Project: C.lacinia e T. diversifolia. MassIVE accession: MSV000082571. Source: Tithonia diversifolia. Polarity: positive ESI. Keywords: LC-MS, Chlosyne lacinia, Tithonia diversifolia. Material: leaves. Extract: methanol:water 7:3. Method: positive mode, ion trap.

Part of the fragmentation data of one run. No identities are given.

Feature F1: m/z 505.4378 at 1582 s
n;mz;Intensity
1;177.0354;17
2;195.0722;54
3;196.1292;4
4;243.2416;1
5;311.3714;7
6;313.3666;1
7;351.3380;18
8;413.2758;62
9;413.4097;4
10;414.1813;4
11;432.4049;2
12;437.2745;4
13;461.4292;1
14;482.7734;2
15;487.3444;100
16;488.3632;2

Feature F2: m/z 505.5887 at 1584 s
n;mz;Intensity
1;177.0759;34
2;178.0234;1
3;193.1795;3
4;195.0904;75
5;249.2107;1
6;269.1099;11
7;326.3046;2
8;333.3587;2
9;351.3644;22
10;352.3169;6
11;379.2111;4
12;413.2605;89
13;413.3986;8
14;414.2847;13
15;431.3479;7
16;431.5143;3
17;487.3544;100
18;488.3129;16

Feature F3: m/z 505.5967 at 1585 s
n;mz;Intensity
1;177.0576;26
2;193.1689;3
3;195.1037;81
4;249.2642;2
5;250.9603;1
6;269.2303;1
7;311.2901;11
8;312.3356;3
9;333.2110;1
10;351.3503;14
11;352.1793;3
12;413.2983;71
13;413.7738;3
14;414.3094;13
15;431.3626;2
16;462.3674;3
17;487.3557;100
18;488.3622;11

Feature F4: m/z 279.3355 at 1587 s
n;mz;Intensity
1;123.0856;6
2;149.1511;32
3;191.2108;3
4;201.1335;13
5;205.0842;34
6;219.1288;100
7;242.1794;4

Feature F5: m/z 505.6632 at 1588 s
n;mz;Intensity
1;177.0820;23
2;195.0667;75
3;196.0543;2
4;243.2732;2
5;268.9294;2
6;311.3368;16
7;312.3852;2
8;351.3568;14
9;413.2941;90
10;414.3695;18
11;431.4013;3
12;459.2645;6
13;487.3511;100
14;488.2145;7
15;488.4466;3

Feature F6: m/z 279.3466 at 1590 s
n;mz;Intensity
1;149.1522;66
2;189.1480;4
3;191.1185;3
4;201.0227;6
5;201.1779;2
6;205.0732;36
7;219.1594;100
8;233.1494;12
9;237.1797;2
10;238.0236;3
11;243.0235;2

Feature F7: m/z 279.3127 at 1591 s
n;mz;Intensity
1;149.0962;43
2;173.2024;4
3;196.2106;7
4;201.1136;23
5;205.1326;13
6;219.1045;100

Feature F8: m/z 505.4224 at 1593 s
n;mz;Intensity
1;177.0545;24
2;195.0715;63
3;269.0760;12
4;311.1192;1
5;311.3859;15
6;312.3683;1
7;351.3722;15
8;366.3996;4
9;406.3988;4
10;412.7728;1
11;413.3137;73
12;414.2220;5
13;431.3129;4
14;474.8061;7
15;487.3918;100
16;487.7230;6
17;487.9539;2
18;488.3539;6

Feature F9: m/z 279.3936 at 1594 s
n;mz;Intensity
1;149.0837;35
2;163.2107;3
3;201.1697;13
4;204.7960;5
5;205.0762;23
6;205.2557;6
7;219.1230;100
8;223.2731;1
9;243.1503;5
10;254.7419;2
11;261.0546;3
12;261.2914;1

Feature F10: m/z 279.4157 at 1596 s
n;mz;Intensity
1;149.1028;31
2;187.1170;4
3;201.0130;4
4;205.1589;30
5;218.7789;2
6;219.1655;100
7;223.2421;2
8;233.1171;4
9;243.3046;2

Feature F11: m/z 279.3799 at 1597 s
n;mz;Intensity
1;149.1436;58
2;167.0539;1
3;190.1485;3
4;191.2109;3
5;201.0993;15
6;205.1347;23
7;219.1131;100
8;220.2105;4
9;242.1401;4
10;243.1794;7
11;261.2876;7

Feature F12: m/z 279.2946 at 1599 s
n;mz;Intensity
1;133.1170;2
2;149.1097;36
3;173.1484;2
4;201.0721;24
5;205.1709;29
6;219.1207;100
7;223.2107;4
8;232.9294;2
9;250.2421;3
10;251.2420;9
11;261.2415;1
12;269.0257;1

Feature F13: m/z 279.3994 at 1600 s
n;mz;Intensity
1;149.1280;41
2;159.0544;5
3;177.2105;2
4;194.0540;2
5;201.0800;34
6;205.1350;10
7;215.1280;4
8;219.1523;100
9;223.1795;3
10;243.2076;3
11;261.2097;7

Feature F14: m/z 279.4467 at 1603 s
n;mz;Intensity
1;137.1169;2
2;149.1634;36
3;191.0227;1
4;201.1002;20
5;205.1191;18
6;219.1094;100
7;234.2749;4
8;261.2081;8

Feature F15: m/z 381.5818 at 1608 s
n;mz;Intensity
1;135.1761;11
2;169.1821;11
3;171.2203;15
4;173.1584;13
5;181.1545;26
6;197.1788;33
7;199.2320;11
8;200.1169;7
9;201.1612;20
10;215.2299;46
11;217.1819;15
12;225.2124;32
13;229.2172;8
14;243.1669;72
15;261.1930;100
16;275.1902;22
17;279.1783;14
18;293.1685;11

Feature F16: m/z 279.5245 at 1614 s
n;mz;Intensity
1;149.1367;42
2;182.9915;2
3;195.1792;3
4;201.1460;9
5;205.1225;18
6;219.1186;100
7;223.0228;1
8;243.1400;7

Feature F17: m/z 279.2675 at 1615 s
n;mz;Intensity
1;149.1144;28
2;157.1793;3
3;201.1127;7
4;205.1830;28
5;211.1796;3
6;219.1140;100
7;233.2423;3
8;261.2422;4

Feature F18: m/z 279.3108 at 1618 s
n;mz;Intensity
1;149.1133;47
2;167.1472;2
3;201.0844;15
4;205.1716;13
5;219.1223;100
6;237.1796;3
7;243.1169;8

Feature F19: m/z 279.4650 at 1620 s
n;mz;Intensity
1;149.1341;23
2;161.1786;1
3;172.1796;4
4;185.0234;3
5;193.2407;1
6;201.1384;18
7;204.8658;7
8;205.0778;2
9;215.2419;3
10;219.1356;100

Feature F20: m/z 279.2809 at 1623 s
n;mz;Intensity
1;149.1579;48
2;174.1780;1
3;201.1018;18
4;205.0444;16
5;205.1437;2
6;215.2418;2
7;219.1175;100
8;225.1172;2
9;261.2422;2

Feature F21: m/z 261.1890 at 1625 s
n;mz;Intensity
1;137.1491;5
2;155.1793;10
3;171.1170;6
4;173.1927;39
5;174.9921;13
6;197.1406;27
7;199.2420;33
8;201.1613;7
9;203.2524;9
10;215.1630;100
11;218.9918;13
12;219.2455;23
13;225.2421;5
14;231.9925;6
15;233.1873;15
16;237.9290;7
17;243.2234;92
18;249.1485;4

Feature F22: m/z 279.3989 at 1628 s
n;mz;Intensity
1;111.0859;3
2;149.1224;39
3;194.9920;6
4;201.2289;17
5;205.1622;18
6;219.1414;100
7;219.2681;8
8;251.1769;10
9;256.2421;5
10;261.2391;13

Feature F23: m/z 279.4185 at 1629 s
n;mz;Intensity
1;120.8957;4
2;149.1422;46
3;201.1305;21
4;205.1264;20
5;215.1486;2
6;219.1167;100
7;220.1936;3
8;223.1989;3
9;233.0223;2
10;240.0234;2
11;243.2109;2
12;261.3052;6

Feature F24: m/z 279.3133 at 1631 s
n;mz;Intensity
1;140.0856;4
2;149.1548;36
3;167.1349;3
4;191.0856;2
5;201.1012;16
6;201.2289;2
7;205.1578;25
8;219.1184;100
9;220.0229;2
10;221.1098;7
11;223.0653;2
12;223.2527;2
13;255.9293;3
14;262.0546;2

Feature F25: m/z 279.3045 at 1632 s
n;mz;Intensity
1;149.1289;52
2;183.1484;1
3;191.1793;3
4;201.1549;33
5;205.1518;16
6;205.2529;2
7;219.1574;100
8;223.1183;3
9;225.1795;5
10;237.2108;3
11;243.1171;4
12;261.1382;6
13;261.3192;3

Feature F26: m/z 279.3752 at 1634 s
n;mz;Intensity
1;149.0796;37
2;199.0234;2
3;201.0991;15
4;205.0107;31
5;205.2496;6
6;207.1480;3
7;219.1432;100
8;243.0912;2
9;243.2881;1
10;250.1171;2
11;261.1796;4

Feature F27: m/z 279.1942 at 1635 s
n;mz;Intensity
1;148.0544;2
2;149.0854;33
3;187.2116;2
4;201.1250;7
5;205.0787;12
6;219.1234;100
7;222.9333;2
8;261.2419;2

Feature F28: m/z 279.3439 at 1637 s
n;mz;Intensity
1;149.0940;41
2;191.1169;4
3;201.1443;17
4;205.1376;13
5;209.0512;3
6;219.1073;100
7;224.1798;2
8;243.1797;1
9;261.1750;4

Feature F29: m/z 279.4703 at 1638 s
n;mz;Intensity
1;149.0951;38
2;181.1480;4
3;201.1248;20
4;205.0702;20
5;215.2108;4
6;219.1149;100
7;261.1183;4

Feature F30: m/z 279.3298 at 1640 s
n;mz;Intensity
1;149.1214;39
2;177.1791;1
3;194.0886;1
4;201.1083;23
5;205.0961;16
6;215.1464;2
7;219.1358;100
8;220.1167;1
9;222.2733;2
10;233.1169;2
11;250.2730;1
12;261.2119;5

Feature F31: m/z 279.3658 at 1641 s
n;mz;Intensity
1;149.1189;16
2;183.0856;2
3;191.1486;2
4;201.1677;28
5;205.0032;19
6;205.2101;2
7;219.1140;100
8;229.1484;3
9;243.0231;2
10;261.2108;4
11;264.0857;1

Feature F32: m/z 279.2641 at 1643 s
n;mz;Intensity
1;149.1165;35
2;201.1204;29
3;205.1438;24
4;219.1536;100
5;221.0861;3
6;233.1260;1
7;261.0803;5
8;261.2614;2

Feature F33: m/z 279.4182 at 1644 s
n;mz;Intensity
1;119.1479;2
2;149.1179;40
3;165.2097;1
4;179.0535;1
5;187.1482;2
6;189.1478;2
7;201.1081;18
8;204.1503;4
9;205.1631;22
10;217.1796;1
11;219.1434;100
12;220.1452;6
13;261.3044;3

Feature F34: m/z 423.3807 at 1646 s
n;mz;Intensity
1;203.1481;27
2;205.1794;19
3;207.0860;14
4;233.1485;5
5;256.2418;22
6;306.3041;25
7;311.2732;14
8;317.3672;5
9;331.2430;18
10;353.2859;65
11;359.3805;11
12;387.3670;17
13;404.3359;7
14;405.2419;14
15;405.7733;37
16;414.3503;100
17;414.7748;15
18;421.4290;6

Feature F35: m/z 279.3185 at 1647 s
n;mz;Intensity
1;149.0945;40
2;191.1482;2
3;201.1175;29
4;205.0952;17
5;219.1405;100
6;223.1484;1
7;238.1170;4
8;243.2416;1

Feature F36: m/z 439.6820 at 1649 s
n;mz;Intensity
1;193.1976;3
2;221.2693;3
3;235.2822;4
4;263.2495;4
5;277.3435;3
6;281.2504;5
7;291.2502;5
8;305.2841;2
9;309.2820;3
10;323.2889;3
11;333.1916;2
12;351.3456;5
13;357.3863;3
14;375.4288;19
15;385.4477;4
16;403.4352;12
17;421.4265;100
18;421.7050;4

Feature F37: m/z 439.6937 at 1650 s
n;mz;Intensity
1;231.2294;3
2;263.2794;3
3;267.2776;5
4;281.2969;3
5;291.2925;3
6;295.3042;4
7;309.2937;4
8;323.3212;9
9;337.2878;5
10;339.3099;2
11;351.3220;5
12;357.3848;5
13;365.3695;3
14;375.4282;24
15;385.4040;5
16;403.4041;20
17;421.4164;100
18;422.4297;4

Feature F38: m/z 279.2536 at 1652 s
n;mz;Intensity
1;118.1169;2
2;137.0853;1
3;149.1647;31
4;173.1795;2
5;192.2420;7
6;201.0620;11
7;201.2162;2
8;205.1225;17
9;214.9922;2
10;219.1026;100

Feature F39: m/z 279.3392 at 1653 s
n;mz;Intensity
1;149.1525;29
2;173.2018;2
3;201.1193;24
4;205.0877;25
5;219.1100;100
6;250.9606;1

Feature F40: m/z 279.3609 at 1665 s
n;mz;Intensity
1;149.0861;81
2;153.1789;4
3;159.2097;2
4;173.1794;5
5;191.1479;5
6;201.1206;49
7;204.9817;9
8;205.1664;4
9;219.1273;100
10;223.0293;4
11;261.2414;5

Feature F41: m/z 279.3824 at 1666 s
n;mz;Intensity
1;122.9920;4
2;149.1288;50
3;163.2109;2
4;173.0540;1
5;187.0230;4
6;201.0920;26
7;205.2038;30
8;211.0829;2
9;215.1792;5
10;219.1218;100
11;261.1796;3

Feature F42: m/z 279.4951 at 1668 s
n;mz;Intensity
1;149.1154;36
2;174.2109;7
3;187.1796;1
4;191.1795;3
5;201.1514;18
6;205.1015;15
7;219.1235;100
8;220.1167;3
9;233.1795;5
10;261.1047;2

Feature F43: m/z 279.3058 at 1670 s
n;mz;Intensity
1;149.0808;31
2;201.1608;20
3;205.0942;15
4;215.2419;4
5;219.1250;100
6;233.0229;2
7;237.2109;2
8;238.0543;4
9;260.1822;5
10;261.1794;2

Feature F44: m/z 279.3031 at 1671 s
n;mz;Intensity
1;149.1202;34
2;173.0694;2
3;201.0901;36
4;205.1727;28
5;209.2110;2
6;219.1710;100
7;223.0854;1

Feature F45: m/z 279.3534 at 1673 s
n;mz;Intensity
1;105.1170;2
2;149.1423;27
3;201.1186;13
4;205.0918;11
5;205.2049;2
6;219.1288;100
7;225.0857;3
8;261.1523;1

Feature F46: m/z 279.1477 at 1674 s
n;mz;Intensity
1;149.0858;36
2;173.1166;2
3;179.1795;6
4;183.2110;3
5;194.1171;5
6;201.1539;38
7;204.2095;1
8;205.1044;22
9;214.0849;1
10;219.1521;100
11;260.2420;6

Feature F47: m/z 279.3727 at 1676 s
n;mz;Intensity
1;149.0784;38
2;167.0231;1
3;189.1795;2
4;201.1079;19
5;205.0987;11
6;219.1073;100
7;223.1498;3
8;238.0540;2

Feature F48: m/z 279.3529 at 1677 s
n;mz;Intensity
1;149.0599;33
2;152.1795;2
3;191.1500;7
4;196.1795;3
5;201.1097;17
6;204.7700;3
7;205.1625;14
8;219.1447;100

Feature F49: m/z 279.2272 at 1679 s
n;mz;Intensity
1;129.1167;2
2;149.1159;68
3;161.1169;3
4;187.1794;2
5;191.2106;2
6;195.1172;4
7;201.1142;31
8;204.8423;3
9;205.1672;11
10;215.1484;4
11;219.1474;100
12;237.1798;3

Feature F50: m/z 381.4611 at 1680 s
n;mz;Intensity
1;169.1914;12
2;173.1854;12
3;181.1785;33
4;187.2265;12
5;197.1815;35
6;199.1881;20
7;201.1434;16
8;205.2129;13
9;215.1996;72
10;225.1548;47
11;233.1655;7
12;243.1384;100
13;247.1739;7
14;261.1911;68
15;275.1895;9
16;279.2089;12
17;293.1836;12
18;363.2438;8

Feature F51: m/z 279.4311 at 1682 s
n;mz;Intensity
1;149.1300;26
2;183.1169;3
3;191.1513;2
4;201.1399;15
5;205.0760;11
6;205.2475;2
7;219.1499;100
8;242.1798;1
9;243.1485;2
10;261.1185;3

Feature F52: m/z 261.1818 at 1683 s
n;mz;Intensity
1;131.1169;7
2;136.1745;5
3;159.1485;9
4;160.2104;12
5;161.0855;11
6;173.1796;8
7;174.2109;7
8;175.2108;23
9;184.1483;12
10;197.1795;17
11;199.0528;13
12;201.2360;15
13;215.2126;100
14;225.0243;8
15;225.2825;5
16;229.2725;5
17;233.1678;22
18;243.1873;84

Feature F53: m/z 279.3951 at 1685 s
n;mz;Intensity
1;133.1539;1
2;149.0996;42
3;167.0845;1
4;173.1168;2
5;187.0855;2
6;201.1590;13
7;205.1862;11
8;215.0859;1
9;219.0785;100
10;219.2097;8
11;223.1211;4
12;264.1483;3

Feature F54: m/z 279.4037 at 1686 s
n;mz;Intensity
1;141.0858;5
2;149.1283;66
3;151.1167;3
4;191.1482;4
5;201.1168;18
6;205.1422;29
7;207.1055;4
8;207.2623;1
9;219.1303;100
10;221.2119;8
11;223.2732;3

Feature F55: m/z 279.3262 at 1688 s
n;mz;Intensity
1;149.0819;28
2;201.1380;31
3;204.8480;6
4;205.1475;16
5;219.1369;100
6;233.1785;1
7;261.1789;1

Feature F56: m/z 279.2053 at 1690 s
n;mz;Intensity
1;149.0898;27
2;167.0543;1
3;191.1201;6
4;201.1039;22
5;204.1783;1
6;204.8063;2
7;205.1579;17
8;219.1448;100
9;223.1935;3

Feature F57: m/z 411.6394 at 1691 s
n;mz;Intensity
1;185.2087;15
2;196.1925;15
3;199.1518;11
4;205.1696;17
5;207.1660;11
6;271.1680;13
7;285.2841;21
8;297.2554;11
9;301.2383;28
10;315.2522;100
11;327.2307;88
12;329.2849;83
13;330.3657;11
14;341.3269;52
15;343.3274;20
16;355.3125;36
17;369.3056;14
18;393.3188;32

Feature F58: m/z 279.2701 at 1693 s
n;mz;Intensity
1;149.1379;64
2;167.0548;2
3;201.0676;28
4;203.0543;7
5;205.2110;16
6;219.1270;100
7;222.2109;3
8;223.1513;2
9;259.9921;2
10;261.0548;4
11;261.3293;4

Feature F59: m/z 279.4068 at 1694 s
n;mz;Intensity
1;149.1138;31
2;163.1483;2
3;167.0858;2
4;197.1482;2
5;201.0253;3
6;205.1824;17
7;215.2414;2
8;219.1324;100
9;233.1792;2
10;249.2106;2
11;255.8667;2

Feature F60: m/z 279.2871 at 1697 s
n;mz;Intensity
1;149.1772;43
2;201.1618;10
3;204.1507;4
4;204.8679;3
5;205.1392;5
6;211.0851;2
7;215.1478;2
8;219.1504;100
9;222.2422;5
10;233.1147;1
11;243.1479;5
12;256.8982;7
13;261.1768;2

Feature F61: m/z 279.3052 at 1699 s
n;mz;Intensity
1;147.0858;3
2;149.1418;47
3;197.1478;3
4;201.0807;49
5;204.9703;12
6;219.1345;100
7;222.2005;8
8;223.1472;2
9;243.2107;4
10;251.1797;2
11;261.2437;14

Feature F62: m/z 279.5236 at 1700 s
n;mz;Intensity
1;125.0230;1
2;149.1100;32
3;159.0846;1
4;161.2109;4
5;201.1466;10
6;205.1303;21
7;210.8661;1
8;215.1970;3
9;219.1284;100
10;243.0539;1
11;243.2788;2
12;251.0233;1

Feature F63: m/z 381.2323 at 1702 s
n;mz;Intensity
1;149.1331;14
2;157.1701;12
3;159.2018;12
4;169.1967;14
5;179.1770;19
6;181.1751;22
7;187.1530;23
8;197.1993;37
9;199.2139;19
10;201.1270;14
11;215.1645;61
12;225.1436;53
13;233.2073;13
14;243.1701;100
15;247.2643;14
16;261.1711;85
17;275.2289;44
18;344.2113;10

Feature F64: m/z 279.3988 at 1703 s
n;mz;Intensity
1;83.0232;2
2;149.1169;24
3;186.0860;2
4;201.1311;19
5;205.1268;17
6;219.1220;100
7;220.2420;1
8;223.1476;1
9;235.1167;2
10;248.3045;2
11;260.8357;1

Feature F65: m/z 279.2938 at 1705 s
n;mz;Intensity
1;149.1199;33
2;173.1794;2
3;183.1171;1
4;201.0801;11
5;201.2349;1
6;204.1201;4
7;204.8838;3
8;205.1766;9
9;219.1110;100
10;220.0229;1
11;237.9928;2
12;261.2107;1

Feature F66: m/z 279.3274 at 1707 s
n;mz;Intensity
1;149.0936;52
2;173.0855;1
3;181.1796;2
4;201.1494;15
5;204.7881;3
6;205.1541;18
7;210.9606;3
8;215.1345;2
9;219.1231;100
10;223.0367;1
11;243.2408;1

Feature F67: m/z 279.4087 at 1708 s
n;mz;Intensity
1;149.1208;22
2;201.1085;19
3;205.1651;12
4;219.1432;100
5;263.1482;2

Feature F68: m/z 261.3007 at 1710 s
n;mz;Intensity
1;161.0220;2
2;181.0861;3
3;192.9921;5
4;201.2018;29
5;203.2059;17
6;215.2182;54
7;219.2418;3
8;225.0902;7
9;225.2299;3
10;233.2415;12
11;242.2762;13
12;243.1508;100

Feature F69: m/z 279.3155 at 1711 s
n;mz;Intensity
1;145.1484;2
2;149.1325;27
3;173.0235;1
4;201.0888;13
5;205.1501;8
6;219.1213;100

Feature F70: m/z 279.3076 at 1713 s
n;mz;Intensity
1;149.1348;34
2;173.0855;1
3;194.1161;1
4;201.0969;29
5;201.2458;4
6;204.9257;3
7;205.1571;16
8;219.1963;100
9;223.2419;2
10;247.1485;3
11;251.3048;7

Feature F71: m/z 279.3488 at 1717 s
n;mz;Intensity
1;149.1366;31
2;179.9608;2
3;183.1482;2
4;191.1795;3
5;193.2418;3
6;201.1200;10
7;205.0714;8
8;205.2108;2
9;219.1256;100
10;261.1624;6

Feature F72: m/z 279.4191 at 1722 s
n;mz;Intensity
1;149.1404;28
2;152.9919;2
3;159.1170;1
4;185.0860;1
5;201.1390;22
6;205.1264;27
7;219.1355;100
8;220.2749;1
9;223.2616;2

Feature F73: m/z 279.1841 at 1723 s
n;mz;Intensity
1;149.1434;44
2;167.1170;2
3;179.1784;2
4;201.1381;19
5;205.1787;23
6;215.2110;4
7;219.1335;100
8;243.0658;8

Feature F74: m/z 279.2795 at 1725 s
n;mz;Intensity
1;130.9920;2
2;149.0770;18
3;179.2104;2
4;201.1354;15
5;205.1474;11
6;215.1477;1
7;219.1600;100
8;220.2106;2
9;223.1798;2
10;233.1483;3
